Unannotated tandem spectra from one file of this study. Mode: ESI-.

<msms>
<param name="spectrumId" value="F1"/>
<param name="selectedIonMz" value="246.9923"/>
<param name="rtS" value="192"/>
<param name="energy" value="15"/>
<moz>246.992 167.035</moz>
<rel_int>84 100</rel_int>
</msms>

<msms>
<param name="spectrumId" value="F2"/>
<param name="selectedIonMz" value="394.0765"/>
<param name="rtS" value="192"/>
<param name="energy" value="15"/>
<moz>348.070 326.088</moz>
<rel_int>100 4</rel_int>
</msms>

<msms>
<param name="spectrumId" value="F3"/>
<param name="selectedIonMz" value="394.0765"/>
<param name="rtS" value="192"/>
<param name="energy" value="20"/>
<moz>348.070 326.088 113.024</moz>
<rel_int>100 4 3</rel_int>
</msms>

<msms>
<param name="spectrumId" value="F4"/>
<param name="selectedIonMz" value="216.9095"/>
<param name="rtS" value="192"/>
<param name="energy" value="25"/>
<moz>96.960</moz>
<rel_int>100</rel_int>
</msms>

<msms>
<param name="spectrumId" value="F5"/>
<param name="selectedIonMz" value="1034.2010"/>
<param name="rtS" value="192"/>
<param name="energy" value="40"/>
<moz>398.018 382.023 380.008 319.987 318.007 300.966 291.992 288.966 280.976 278.012 263.997 254.960 246.955 238.965 228.944 226.965 212.949 210.970 200.949 186.934 184.954 172.954 168.959 158.939 156.959 130.944 114.949 111.009</moz>
<rel_int>18 7 54 7 13 8 18 8 8 6 36 7 33 11 10 35 13 11 6 9 100 6 23 6 11 7 9 9</rel_int>
</msms>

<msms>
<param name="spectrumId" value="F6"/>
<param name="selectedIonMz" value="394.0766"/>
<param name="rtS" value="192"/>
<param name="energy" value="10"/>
<moz>348.070</moz>
<rel_int>100</rel_int>
</msms>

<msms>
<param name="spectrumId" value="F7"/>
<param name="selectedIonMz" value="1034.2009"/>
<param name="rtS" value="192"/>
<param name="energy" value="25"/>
<moz>707.103 556.040 531.071 494.040 480.024 452.029 440.029 424.034 404.976 398.018 380.008 342.976 318.007 300.965 291.992 288.966 280.976 263.997 246.955 238.965 228.944 226.965 184.954</moz>
<rel_int>3 10 8 14 3 13 12 4 4 15 100 11 4 3 2 8 11 2 4 3 3 8 11</rel_int>
</msms>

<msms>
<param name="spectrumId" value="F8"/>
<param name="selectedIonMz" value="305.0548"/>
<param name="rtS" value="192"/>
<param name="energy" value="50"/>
<moz>247.838 185.892 168.889 160.841 152.917 138.038 137.035 119.024 96.959 94.029 79.956</moz>
<rel_int>3 3 3 2 5 4 100 2 19 15 3</rel_int>
</msms>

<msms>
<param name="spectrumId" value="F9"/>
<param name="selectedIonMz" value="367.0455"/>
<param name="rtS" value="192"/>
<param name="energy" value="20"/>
<moz>287.831 96.959</moz>
<rel_int>3 100</rel_int>
</msms>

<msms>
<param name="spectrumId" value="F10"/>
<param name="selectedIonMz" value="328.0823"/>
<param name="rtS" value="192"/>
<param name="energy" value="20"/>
<moz>230.114 129.019 123.044 122.037 96.959 57.975</moz>
<rel_int>2 3 2 3 100 3</rel_int>
</msms>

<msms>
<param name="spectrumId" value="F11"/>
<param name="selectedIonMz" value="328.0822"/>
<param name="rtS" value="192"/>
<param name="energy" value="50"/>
<moz>152.894 122.036 96.959 79.957 57.975</moz>
<rel_int>2 13 100 3 5</rel_int>
</msms>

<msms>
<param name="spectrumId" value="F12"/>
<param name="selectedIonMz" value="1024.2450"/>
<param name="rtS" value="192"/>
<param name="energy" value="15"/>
<moz>675.166 546.037 348.070 326.088 175.025 113.024</moz>
<rel_int>100 14 93 71 3 3</rel_int>
</msms>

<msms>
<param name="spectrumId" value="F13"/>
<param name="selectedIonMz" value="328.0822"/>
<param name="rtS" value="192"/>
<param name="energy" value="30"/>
<moz>152.894 122.036 96.959 57.975</moz>
<rel_int>2 8 100 6</rel_int>
</msms>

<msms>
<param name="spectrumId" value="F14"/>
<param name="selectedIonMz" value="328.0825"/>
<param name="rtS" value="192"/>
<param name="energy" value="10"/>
<moz>328.082 230.114 96.960 57.975</moz>
<rel_int>3 3 100 3</rel_int>
</msms>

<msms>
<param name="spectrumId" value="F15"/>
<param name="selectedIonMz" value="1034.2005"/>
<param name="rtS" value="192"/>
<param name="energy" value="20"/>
<moz>707.103 556.040 531.071 494.039 468.023 452.029 440.029 424.034 404.976 398.018 380.008 379.011 342.976 288.966 280.976 226.965 184.954</moz>
<rel_int>28 35 11 23 2 15 18 4 5 10 100 2 9 4 5 3 4</rel_int>
</msms>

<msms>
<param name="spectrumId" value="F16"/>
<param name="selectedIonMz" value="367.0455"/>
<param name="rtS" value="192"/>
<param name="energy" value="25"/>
<moz>287.831 96.959</moz>
<rel_int>3 100</rel_int>
</msms>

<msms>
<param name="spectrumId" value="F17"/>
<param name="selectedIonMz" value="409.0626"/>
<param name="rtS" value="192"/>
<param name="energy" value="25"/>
<moz>372.986 319.066 310.939 292.928 288.958 264.920 250.884 234.869 232.874 148.909 143.034 113.023 96.959 88.987 87.008 60.992</moz>
<rel_int>6 11 5 7 4 6 4 6 15 4 2 3 12 100 4 7</rel_int>
</msms>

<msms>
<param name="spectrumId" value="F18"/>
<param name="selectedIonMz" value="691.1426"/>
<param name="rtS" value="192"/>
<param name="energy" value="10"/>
<moz>691.132 540.067 436.057 364.119 364.066 364.039 363.083 326.088 175.025</moz>
<rel_int>100 18 1 1 6 13 1 37 1</rel_int>
</msms>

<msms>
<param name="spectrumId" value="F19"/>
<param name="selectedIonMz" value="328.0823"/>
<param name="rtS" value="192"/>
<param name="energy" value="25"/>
<moz>123.044 122.037 96.959 57.975</moz>
<rel_int>3 7 100 5</rel_int>
</msms>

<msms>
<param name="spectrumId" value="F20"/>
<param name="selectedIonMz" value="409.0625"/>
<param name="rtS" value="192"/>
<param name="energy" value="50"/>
<moz>292.927 288.958 250.884 234.869 232.874 176.977 176.904 154.912 152.917 148.909 132.914 118.898 113.023 96.959 88.987 87.044 87.007 85.028 71.013 60.992 59.013</moz>
<rel_int>5 6 7 5 35 2 7 4 43 14 2 4 2 35 100 2 6 5 4 27 4</rel_int>
</msms>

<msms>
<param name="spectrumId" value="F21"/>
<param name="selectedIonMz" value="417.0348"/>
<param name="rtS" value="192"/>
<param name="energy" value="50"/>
<moz>207.040 199.072 155.045 138.055 132.029 128.034 127.050 115.003 96.959 96.008 88.039 79.956 71.013</moz>
<rel_int>3 2 3 2 3 7 20 3 100 4 2 2 4</rel_int>
</msms>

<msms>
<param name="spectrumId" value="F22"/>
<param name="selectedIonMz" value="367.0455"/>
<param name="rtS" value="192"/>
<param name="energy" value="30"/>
<moz>287.831 96.959</moz>
<rel_int>3 100</rel_int>
</msms>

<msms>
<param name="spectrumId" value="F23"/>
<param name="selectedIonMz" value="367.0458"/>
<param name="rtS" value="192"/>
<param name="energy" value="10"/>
<moz>367.046 96.960</moz>
<rel_int>9 100</rel_int>
</msms>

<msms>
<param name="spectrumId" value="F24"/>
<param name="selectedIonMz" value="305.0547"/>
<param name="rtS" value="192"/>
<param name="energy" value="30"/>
<moz>247.838 160.841 138.038 137.035 135.029 96.959</moz>
<rel_int>4 2 5 100 3 13</rel_int>
</msms>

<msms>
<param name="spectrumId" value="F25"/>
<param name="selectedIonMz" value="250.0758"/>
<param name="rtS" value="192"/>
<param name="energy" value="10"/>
<moz>250.075 232.874 178.018 170.891 169.890 168.890 130.022 129.019 128.035 122.036 121.033 116.017 96.960 84.045 73.011 58.996</moz>
<rel_int>100 34 4 5 1 3 2 5 1 2 44 2 3 2 2 11</rel_int>
</msms>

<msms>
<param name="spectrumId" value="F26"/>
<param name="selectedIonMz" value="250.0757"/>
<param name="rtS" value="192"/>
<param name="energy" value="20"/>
<moz>250.075 232.874 185.892 178.017 170.890 169.889 168.889 152.917 130.022 129.019 128.035 124.991 122.036 121.032 116.017 96.960 85.029 84.045 73.011 58.995</moz>
<rel_int>17 77 3 4 53 9 21 4 3 7 2 3 3 100 10 9 3 11 15 88</rel_int>
</msms>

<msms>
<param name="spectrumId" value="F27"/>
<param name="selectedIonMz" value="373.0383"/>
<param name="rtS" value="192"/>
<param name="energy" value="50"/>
<moz>96.959 79.956</moz>
<rel_int>100 2</rel_int>
</msms>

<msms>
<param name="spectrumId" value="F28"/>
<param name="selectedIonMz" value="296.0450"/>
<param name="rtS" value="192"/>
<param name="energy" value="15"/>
<moz>296.080 296.045</moz>
<rel_int>6 100</rel_int>
</msms>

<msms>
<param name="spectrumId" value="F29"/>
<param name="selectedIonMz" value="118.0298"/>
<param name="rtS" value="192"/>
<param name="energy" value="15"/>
<moz>118.030 60.017 59.014</moz>
<rel_int>100 1 1</rel_int>
</msms>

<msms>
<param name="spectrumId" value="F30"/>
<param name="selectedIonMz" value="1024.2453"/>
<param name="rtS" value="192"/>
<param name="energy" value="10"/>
<moz>675.166 546.037 348.070 326.088</moz>
<rel_int>100 3 6 13</rel_int>
</msms>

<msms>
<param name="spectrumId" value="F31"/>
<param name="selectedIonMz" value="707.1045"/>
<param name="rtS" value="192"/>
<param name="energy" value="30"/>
<moz>531.071 452.029 440.029 424.034 398.018 382.023 380.008 342.976 319.987 318.007 300.965 291.992 288.966 280.976 266.960 263.997 254.960 252.981 246.955 238.965 228.944 226.965 212.949 210.970 186.934 184.954 168.959 156.959</moz>
<rel_int>8 11 5 4 28 6 100 6 4 11 9 10 13 19 5 16 6 5 19 10 9 30 6 8 5 57 7 4</rel_int>
</msms>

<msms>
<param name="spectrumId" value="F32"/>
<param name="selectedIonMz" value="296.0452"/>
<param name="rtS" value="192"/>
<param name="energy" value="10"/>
<moz>296.080 296.045</moz>
<rel_int>4 100</rel_int>
</msms>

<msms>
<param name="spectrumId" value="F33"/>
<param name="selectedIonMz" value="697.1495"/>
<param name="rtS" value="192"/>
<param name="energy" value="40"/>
<moz>677.142 526.078 438.062 424.083 410.068 375.015 348.070 331.026 326.067 314.994 313.015 288.049 286.999 279.010 273.019 259.004 243.009 218.989 215.014 198.983 192.066 190.051 174.999 172.038 170.988 150.056 149.048 113.024</moz>
<rel_int>6 30 28 6 30 32 100 6 6 5 6 5 27 4 5 22 5 56 5 8 10 5 17 12 5 15 15 12</rel_int>
</msms>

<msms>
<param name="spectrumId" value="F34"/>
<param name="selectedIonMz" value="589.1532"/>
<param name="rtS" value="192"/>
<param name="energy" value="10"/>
<moz>589.152 320.070 319.066</moz>
<rel_int>7 9 100</rel_int>
</msms>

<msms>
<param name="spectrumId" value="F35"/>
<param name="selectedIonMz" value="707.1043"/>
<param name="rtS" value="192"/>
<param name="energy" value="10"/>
<moz>707.103 556.039 531.072 494.039 452.028 440.028 380.164 380.008 379.161 326.088</moz>
<rel_int>100 13 2 3 1 2 4 11 16 3</rel_int>
</msms>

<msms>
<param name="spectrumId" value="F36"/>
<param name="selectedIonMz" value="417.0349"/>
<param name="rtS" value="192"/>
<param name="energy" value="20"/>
<moz>400.099 382.089 341.062 319.067 285.072 284.088 243.062 225.051 199.072 182.045 156.029 155.045 132.029 128.034 96.959</moz>
<rel_int>29 3 2 3 11 4 7 2 2 6 3 8 3 5 100</rel_int>
</msms>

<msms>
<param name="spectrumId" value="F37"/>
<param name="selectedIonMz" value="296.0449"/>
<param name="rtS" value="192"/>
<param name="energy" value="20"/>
<moz>296.045 194.013</moz>
<rel_int>100 1</rel_int>
</msms>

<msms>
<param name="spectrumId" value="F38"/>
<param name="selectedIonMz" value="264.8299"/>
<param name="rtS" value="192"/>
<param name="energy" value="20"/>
<moz>264.831 246.923 207.855 206.854 152.917 96.960</moz>
<rel_int>2 2 4 100 2 3</rel_int>
</msms>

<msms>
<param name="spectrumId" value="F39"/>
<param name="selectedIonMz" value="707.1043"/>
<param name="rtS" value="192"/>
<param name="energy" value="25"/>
<moz>556.040 531.071 494.040 480.024 452.029 440.029 424.034 404.977 398.018 382.023 380.008 379.161 342.976 318.007 300.966 291.992 288.966 280.976 266.960 263.997 254.960 246.955 238.965 228.944 226.965 212.949 210.970 184.954</moz>
<rel_int>4 8 8 4 13 8 4 3 20 3 100 3 10 6 5 4 10 16 2 4 3 8 5 5 15 2 4 22</rel_int>
</msms>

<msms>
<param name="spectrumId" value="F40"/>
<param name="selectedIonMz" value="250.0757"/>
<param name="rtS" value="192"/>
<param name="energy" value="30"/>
<moz>232.874 187.888 185.892 170.890 169.889 168.889 152.917 124.991 121.032 116.017 96.960 85.029 84.045 73.011 58.995</moz>
<rel_int>33 2 5 46 6 15 19 4 22 7 7 3 11 18 100</rel_int>
</msms>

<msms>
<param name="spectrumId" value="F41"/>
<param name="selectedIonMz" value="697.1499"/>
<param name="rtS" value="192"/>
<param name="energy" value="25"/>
<moz>677.142 546.085 526.079 410.068 395.022 375.015 348.070 218.989 113.024</moz>
<rel_int>20 17 18 4 7 3 100 29 3</rel_int>
</msms>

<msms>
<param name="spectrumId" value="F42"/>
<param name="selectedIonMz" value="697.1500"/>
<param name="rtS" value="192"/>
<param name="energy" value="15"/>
<moz>697.147 677.142 546.085 370.078 348.070 326.088</moz>
<rel_int>9 4 7 3 100 3</rel_int>
</msms>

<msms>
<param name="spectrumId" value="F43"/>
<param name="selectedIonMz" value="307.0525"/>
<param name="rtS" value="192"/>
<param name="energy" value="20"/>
<moz>307.051 269.078 137.036</moz>
<rel_int>10 4 100</rel_int>
</msms>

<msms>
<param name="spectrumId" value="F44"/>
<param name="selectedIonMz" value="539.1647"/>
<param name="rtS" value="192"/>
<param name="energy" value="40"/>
<moz>137.036</moz>
<rel_int>100</rel_int>
</msms>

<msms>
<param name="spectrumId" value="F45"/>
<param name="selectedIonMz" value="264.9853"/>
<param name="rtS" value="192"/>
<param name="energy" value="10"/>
<moz>264.985 201.994 185.046</moz>
<rel_int>100 100 7</rel_int>
</msms>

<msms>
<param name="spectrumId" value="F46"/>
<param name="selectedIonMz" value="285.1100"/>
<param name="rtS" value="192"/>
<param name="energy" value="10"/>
<moz>285.109 258.992 241.120 156.994 113.024 100.040</moz>
<rel_int>100 1 1 1 1 1</rel_int>
</msms>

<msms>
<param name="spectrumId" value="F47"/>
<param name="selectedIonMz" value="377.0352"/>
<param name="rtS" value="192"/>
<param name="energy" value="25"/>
<moz>377.040 331.914 297.964 182.040 181.036 177.022 173.009 129.019 113.024 96.959 85.029</moz>
<rel_int>3 3 2 4 100 11 4 15 2 10 10</rel_int>
</msms>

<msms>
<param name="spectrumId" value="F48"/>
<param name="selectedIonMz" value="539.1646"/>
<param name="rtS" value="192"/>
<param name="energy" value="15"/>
<moz>539.162 269.078 137.036</moz>
<rel_int>2 29 100</rel_int>
</msms>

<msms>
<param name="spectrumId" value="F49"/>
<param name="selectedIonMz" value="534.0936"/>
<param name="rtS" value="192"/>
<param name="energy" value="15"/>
<moz>206.997</moz>
<rel_int>100</rel_int>
</msms>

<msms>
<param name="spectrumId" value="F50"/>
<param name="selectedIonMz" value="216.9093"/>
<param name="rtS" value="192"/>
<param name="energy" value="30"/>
<moz>96.960</moz>
<rel_int>100</rel_int>
</msms>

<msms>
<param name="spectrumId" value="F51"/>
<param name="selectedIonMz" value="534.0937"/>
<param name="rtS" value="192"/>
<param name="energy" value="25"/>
<moz>206.997</moz>
<rel_int>100</rel_int>
</msms>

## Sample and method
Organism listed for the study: Homo sapiens
Study: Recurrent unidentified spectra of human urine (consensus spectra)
